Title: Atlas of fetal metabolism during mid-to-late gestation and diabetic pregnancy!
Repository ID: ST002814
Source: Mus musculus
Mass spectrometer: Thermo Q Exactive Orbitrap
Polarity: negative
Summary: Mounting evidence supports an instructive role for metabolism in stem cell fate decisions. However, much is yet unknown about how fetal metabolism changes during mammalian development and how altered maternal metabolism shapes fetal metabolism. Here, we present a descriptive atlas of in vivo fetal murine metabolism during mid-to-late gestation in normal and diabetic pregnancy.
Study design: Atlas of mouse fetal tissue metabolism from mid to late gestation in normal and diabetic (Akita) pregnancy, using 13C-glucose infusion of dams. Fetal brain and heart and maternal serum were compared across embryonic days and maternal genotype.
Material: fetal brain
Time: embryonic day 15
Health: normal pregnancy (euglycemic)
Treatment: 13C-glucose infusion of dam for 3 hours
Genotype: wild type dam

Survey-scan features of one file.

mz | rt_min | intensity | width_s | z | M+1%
190.949 | 5.33 | 1.2e5 | 16 | - | -
128.979 | 5.33 | 5.9e4 | 28 | - | -
443.045 | 5.33 | 5.8e4 | 28 | - | -
373.101 | 5.33 | 5.7e4 | 19 | - | -
199.052 | 5.33 | 4.4e4 | 31 | - | -
261.011 | 5.33 | 4.3e4 | 35 | - | -
429.049 | 5.33 | 4.1e4 | 25 | - | -
217.015 | 5.33 | 4.0e4 | 25 | - | -
390.036 | 5.33 | 3.8e4 | 15 | - | -
129.023 | 5.33 | 3.6e4 | 16 | - | -
437.038 | 5.33 | 3.2e4 | 25 | - | -
629.094 | 5.33 | 3.1e4 | 19 | - | -
191.054 | 5.33 | 3.0e4 | 50 | - | -
154.050 | 5.33 | 2.9e4 | 31 | - | -
323.020 | 5.33 | 2.4e4 | 12 | - | -
411.030 | 5.33 | 1.9e4 | 31 | - | -
297.014 | 5.33 | 1.9e4 | 25 | - | -
603.014 | 5.33 | 1.7e4 | 16 | - | -
832.194 | 5.33 | 1.4e4 | 12 | - | -
113.034 | 5.33 | 1.4e4 | 22 | - | -
442.122 | 5.38 | 8.4e4 | 22 | - | -
363.105 | 5.38 | 7.3e4 | 22 | - | -
413.045 | 5.38 | 5.9e4 | 19 | - | -
261.005 | 5.38 | 5.0e4 | 25 | - | -
388.080 | 5.38 | 4.3e4 | 35 | - | -
363.073 | 5.38 | 3.6e4 | 28 | - | -
245.087 | 5.38 | 2.1e4 | 12 | - | -
286.991 | 5.38 | 2.1e4 | 19 | - | -
129.000 | 5.38 | 1.8e4 | 25 | - | -
104.999 | 5.38 | 1.7e4 | 38 | - | -
168.057 | 5.38 | 1.6e4 | 41 | - | -
820.569 | 5.38 | 1.6e4 | 22 | - | -
146.081 | 5.43 | 1.4e5 | 28 | - | -
191.089 | 5.43 | 1.1e5 | 34 | - | -
115.002 | 5.43 | 1.1e5 | 50 | - | -
191.026 | 5.43 | 5.0e4 | 44 | - | -
464.104 | 5.43 | 3.2e4 | 15 | - | -
433.193 | 5.43 | 2.9e4 | 28 | - | -
402.106 | 5.43 | 2.7e4 | 34 | - | -
109.039 | 5.43 | 2.1e4 | 25 | - | -
171.065 | 5.49 | 1.9e5 | 34 | 1 | 8
293.996 | 5.49 | 1.6e5 | 50 | - | -
371.973 | 5.49 | 1.1e5 | 47 | - | -
190.991 | 5.49 | 1.0e5 | 22 | - | -
191.009 | 5.49 | 9.7e4 | 34 | - | -
187.096 | 5.49 | 9.1e4 | 28 | - | -
110.035 | 5.49 | 8.2e4 | 28 | - | -
191.048 | 5.49 | 7.5e4 | 54 | - | -
376.117 | 5.49 | 6.6e4 | 25 | - | -
129.002 | 5.49 | 5.1e4 | 28 | - | -
222.097 | 5.49 | 4.8e4 | 41 | - | -
191.031 | 5.49 | 3.3e4 | 31 | - | -
453.165 | 5.49 | 2.9e4 | 25 | - | -
127.075 | 5.49 | 2.6e4 | 69 | - | -
393.116 | 5.49 | 2.4e4 | 19 | - | -
116.074 | 5.49 | 2.4e4 | 16 | - | -
243.074 | 5.49 | 2.4e4 | 25 | - | -
412.108 | 5.49 | 2.4e4 | 56 | - | -
279.098 | 5.49 | 2.4e4 | 31 | - | -
326.983 | 5.49 | 2.1e4 | 25 | - | -
236.059 | 5.49 | 2.0e4 | 13 | - | -
191.038 | 5.49 | 1.8e4 | 62 | - | -
351.070 | 5.54 | 1.4e5 | 22 | 1 | 15
190.947 | 5.54 | 1.0e5 | 13 | - | -
182.955 | 5.54 | 9.7e4 | 196 | - | -
435.088 | 5.54 | 8.9e4 | 25 | - | -
191.011 | 5.54 | 8.3e4 | 31 | - | -
264.060 | 5.54 | 8.0e4 | 25 | - | -
343.052 | 5.54 | 7.9e4 | 22 | - | -
364.984 | 5.54 | 7.3e4 | 44 | - | -
116.036 | 5.54 | 5.8e4 | 16 | - | -
213.001 | 5.54 | 3.9e4 | 37 | - | -
433.122 | 5.54 | 3.9e4 | 22 | - | -
450.947 | 5.54 | 3.5e4 | 38 | - | -
326.060 | 5.54 | 2.5e4 | 25 | - | -
241.216 | 5.54 | 2.2e4 | 145 | - | -
442.961 | 5.54 | 1.7e4 | 25 | - | -
214.082 | 5.54 | 1.7e4 | 16 | - | -
127.039 | 5.54 | 1.5e4 | 53 | - | -
432.106 | 5.54 | 1.5e4 | 31 | - | -
152.994 | 5.59 | 2.1e5 | 25 | - | -
182.937 | 5.59 | 1.0e5 | 28 | - | -
129.057 | 5.59 | 5.9e4 | 31 | - | -
191.044 | 5.59 | 5.6e4 | 19 | - | -
171.076 | 5.59 | 4.7e4 | 41 | - | -
199.064 | 5.59 | 3.8e4 | 19 | - | -
184.932 | 5.59 | 3.7e4 | 107 | - | -
148.062 | 5.59 | 3.3e4 | 28 | - | -
166.110 | 5.59 | 3.1e4 | 82 | - | -
215.055 | 5.59 | 2.6e4 | 141 | - | -
480.139 | 5.59 | 2.6e4 | 22 | - | -
166.029 | 5.59 | 2.4e4 | 60 | - | -
382.062 | 5.59 | 2.2e4 | 56 | - | -
304.052 | 5.59 | 2.2e4 | 22 | - | -
227.092 | 5.59 | 2.1e4 | 59 | - | -
365.083 | 5.59 | 1.8e4 | 22 | - | -
216.014 | 5.59 | 1.7e4 | 28 | - | -
216.098 | 5.59 | 1.6e4 | 25 | - | -
265.043 | 5.65 | 4.3e4 | 32 | - | -
116.083 | 5.65 | 4.0e4 | 25 | - | -
